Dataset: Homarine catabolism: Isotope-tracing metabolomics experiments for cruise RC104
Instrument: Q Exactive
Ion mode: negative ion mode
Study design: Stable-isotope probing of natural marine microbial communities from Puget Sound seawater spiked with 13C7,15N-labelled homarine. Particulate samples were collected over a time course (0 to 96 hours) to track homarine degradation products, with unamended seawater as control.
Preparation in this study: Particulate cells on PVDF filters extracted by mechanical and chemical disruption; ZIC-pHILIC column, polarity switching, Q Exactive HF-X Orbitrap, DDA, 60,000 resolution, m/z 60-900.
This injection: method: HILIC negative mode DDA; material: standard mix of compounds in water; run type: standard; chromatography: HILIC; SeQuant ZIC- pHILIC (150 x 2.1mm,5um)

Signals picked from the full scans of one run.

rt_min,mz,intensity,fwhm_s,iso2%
3.51,183.0669,2.0e4,28,-
3.51,112.0392,1.3e4,47,-
3.51,207.9445,1.2e4,17,-
3.51,121.0588,1.1e4,7,-
3.53,158.0714,1.5e4,19,-
3.55,61.0022,2.1e4,140,-
3.55,107.9329,1.4e4,66,-
3.55,182.9306,1.2e4,13,-
3.55,128.0342,1.1e4,13,-
3.57,149.0589,5.6e4,28,-
3.57,200.0935,2.6e4,53,-
3.57,212.0255,1.6e4,99,-
3.57,95.9845,1.3e4,15,-
3.59,146.0713,3.8e4,16,-
3.59,265.1574,1.2e4,9,-
3.59,337.3306,1.1e4,13,-
3.61,96.9836,2.6e4,38,-
3.61,101.0344,1.9e4,53,-
3.63,121.0281,2.4e4,8,-
3.63,204.0883,1.7e4,19,-
3.63,96.9588,1.6e4,11,-
3.63,211.0666,1.4e4,27,-
3.68,134.0713,4.8e4,48,-
3.68,174.0777,2.8e4,22,-
3.68,140.0455,2.7e4,16,-
3.68,133.0396,2.5e4,41,-
3.68,84.0191,2.4e4,20,-
3.68,164.0457,2.1e4,24,-
3.68,210.0778,2.0e4,19,-
3.68,286.9700,2.0e4,13,-
3.68,191.0933,1.9e4,14,-
3.68,146.0462,1.7e4,30,-
3.68,94.0034,1.5e4,23,-
3.70,268.9148,3.2e4,23,-
3.70,121.0282,2.1e4,13,-
3.70,103.9190,2.1e4,43,-
3.70,129.0546,1.1e4,43,-
3.72,290.0387,5.9e4,15,-
3.72,100.0755,2.9e4,20,-
3.72,314.9339,1.7e4,23,-
3.72,164.9454,1.6e4,18,-
3.72,87.0075,1.5e4,40,-
3.72,211.0619,1.3e4,19,-
3.72,133.9437,1.3e4,29,-
3.74,141.9669,5.0e4,19,-
3.74,304.9263,4.5e4,14,-
3.74,326.9083,1.4e4,9,-
3.74,227.9418,1.3e4,11,-
3.76,74.0235,5.0e4,27,-
3.76,143.1067,4.4e4,77,-
3.76,98.0235,3.9e4,61,-
3.76,96.0078,3.2e4,18,-
3.76,93.9717,1.9e4,11,-
3.76,125.0709,1.4e4,31,-
3.76,116.0341,1.3e4,13,-
3.76,91.9798,1.2e4,7,-
3.78,211.2801,4.9e4,13,-
3.78,65.9973,4.7e4,18,-
3.78,76.9868,4.2e4,14,-
3.78,116.0243,4.0e4,6,-
3.78,108.0191,3.9e4,15,-
3.78,66.0085,3.5e4,18,-
3.78,69.0082,2.8e4,18,-
3.78,216.0884,2.6e4,17,-
3.78,135.0302,2.5e4,18,-
3.78,164.0820,2.4e4,13,-
3.78,127.0502,2.2e4,30,-
3.78,112.0392,2.1e4,25,-
3.78,107.0367,2.1e4,23,-
3.78,152.0456,2.1e4,16,-
3.78,104.0242,1.9e4,15,-
3.78,151.0616,1.9e4,14,-
3.78,122.0712,1.6e4,9,-
3.78,147.0300,1.3e4,16,-
3.78,135.0348,1.2e4,27,-
3.78,67.0289,1.2e4,13,-
3.80,202.9424,5.7e4,23,-
3.80,61.0361,4.6e4,23,-
3.80,178.9237,1.4e4,17,-
3.80,156.9423,1.2e4,7,-
3.82,184.0622,2.2e4,13,-
3.82,158.0463,2.0e4,21,-
3.82,247.9279,2.0e4,18,-
3.82,202.0729,2.0e4,8,-
3.82,142.0400,1.9e4,15,-
3.82,166.0613,1.8e4,23,-
3.82,146.0543,1.7e4,36,-
3.85,206.0405,1.3e4,40,-
3.87,156.0293,3.0e4,39,-
3.87,115.0501,1.7e4,23,-
3.87,124.0004,1.1e4,36,-
3.89,156.0558,2.6e4,22,-
3.89,185.0825,2.5e4,13,-
3.89,191.0567,2.1e4,21,-
3.89,201.0774,1.9e4,13,-
3.89,61.0033,1.7e4,46,-
3.89,203.0931,1.7e4,17,-
3.89,115.0056,1.1e4,10,-
3.91,141.0003,6.5e4,6,-
3.91,166.0478,3.9e4,29,-
3.91,156.9956,1.2e4,10,-
3.93,136.9903,2.4e4,17,-
3.93,248.9729,1.4e4,14,-
3.95,182.9306,1.4e4,62,-
3.95,157.0109,1.4e4,20,-
3.97,131.0352,6.8e4,11,-
3.97,212.1309,4.2e4,49,-
3.97,82.9597,1.2e4,8,-
4.00,212.2370,3.5e4,28,-
4.00,184.0066,1.4e4,19,-
4.00,225.0888,1.4e4,29,-
4.01,225.9456,3.5e4,7,-
4.01,244.9056,2.0e4,57,-
4.04,212.0170,4.0e4,56,-
4.04,151.0115,2.0e4,17,-
4.04,172.9936,1.5e4,17,-
4.04,133.0008,1.2e4,8,-
4.09,66.0085,2.3e4,8,-
4.09,190.0726,1.8e4,29,-
4.09,212.1230,1.4e4,60,-
4.09,116.0341,1.3e4,14,-
4.09,202.0728,1.2e4,12,-
4.11,211.2805,5.7e4,19,-
4.11,204.9125,4.0e4,37,-
4.11,337.3305,1.5e4,30,-
4.11,211.0666,1.5e4,7,-
4.11,248.9730,1.4e4,21,-
4.11,99.0551,1.3e4,9,-
4.11,212.0365,1.2e4,10,-
4.13,212.1328,3.0e4,12,-
4.13,112.0158,1.5e4,8,-
4.13,117.0909,1.1e4,21,-
4.15,150.0663,6.1e4,29,-
4.15,117.9275,2.3e4,27,-
4.15,156.9422,2.0e4,13,-
4.15,297.1529,1.3e4,29,-
4.15,167.9517,1.2e4,56,-
4.17,122.0348,3.9e4,26,-
4.17,160.0507,2.1e4,22,-
4.19,312.0111,1.9e4,17,-
4.19,84.0442,1.5e4,22,-
4.19,191.0932,1.2e4,31,-
4.21,211.2804,4.8e4,30,-
4.21,101.9796,3.4e4,39,-
4.21,251.0317,1.4e4,10,-
4.23,104.9268,2.1e4,43,-
4.23,194.9391,1.8e4,67,-
4.23,92.0322,1.2e4,29,-
4.23,313.9096,1.2e4,11,-
4.23,160.0620,1.2e4,11,-
4.25,108.0191,3.0e4,20,-
4.25,161.0824,2.5e4,26,-
4.25,69.0082,1.9e4,16,-
4.25,107.0368,1.9e4,13,-
4.25,151.0615,1.8e4,14,-
4.25,84.0190,1.6e4,14,-
4.25,115.0137,1.5e4,9,-
4.25,132.0192,1.4e4,62,-
4.25,156.9955,1.3e4,10,-
4.25,200.0934,1.2e4,17,-
4.28,172.9571,6.4e4,56,-
4.28,66.0085,3.0e4,11,-
4.28,180.9573,2.2e4,42,-
4.28,67.0289,1.6e4,13,-
4.28,212.0263,1.5e4,15,-
4.28,202.0728,1.5e4,12,-
4.28,94.0034,1.4e4,22,-
4.28,117.0195,1.1e4,18,-
4.28,135.0301,1.1e4,17,-
4.30,272.0186,2.1e4,55,-
4.30,121.0282,2.0e4,5,-
4.32,131.0352,5.2e4,20,-
4.34,108.0385,1.5e4,18,-
4.34,139.0502,1.1e4,42,-
4.37,150.0299,1.8e4,64,-
4.37,133.0396,1.2e4,12,-
4.39,188.0556,2.0e4,29,-
4.39,154.9464,1.9e4,29,-
4.39,77.9684,1.2e4,11,-
4.41,273.9168,1.6e4,8,-
4.43,292.1918,2.3e4,59,-
4.43,96.9344,2.2e4,75,-
4.43,198.9538,1.6e4,46,-
4.43,98.9326,1.4e4,12,-
4.45,95.9843,1.1e4,23,-
4.48,222.9143,1.4e4,23,-
4.48,84.9499,1.3e4,21,-
4.48,61.0049,1.2e4,23,-
4.50,228.9316,5.2e4,51,-
4.50,310.8775,1.8e4,27,-
4.50,298.9135,1.2e4,35,-
4.50,129.0546,1.1e4,9,-
4.52,250.0365,1.3e4,50,-
4.57,82.9528,2.9e4,22,-
4.59,207.9445,2.7e4,50,-
4.59,140.0455,1.2e4,20,-
4.59,84.0272,1.1e4,21,-
4.61,294.9035,1.9e4,43,-
4.61,109.0758,1.2e4,8,-
4.64,90.9323,1.7e4,16,-
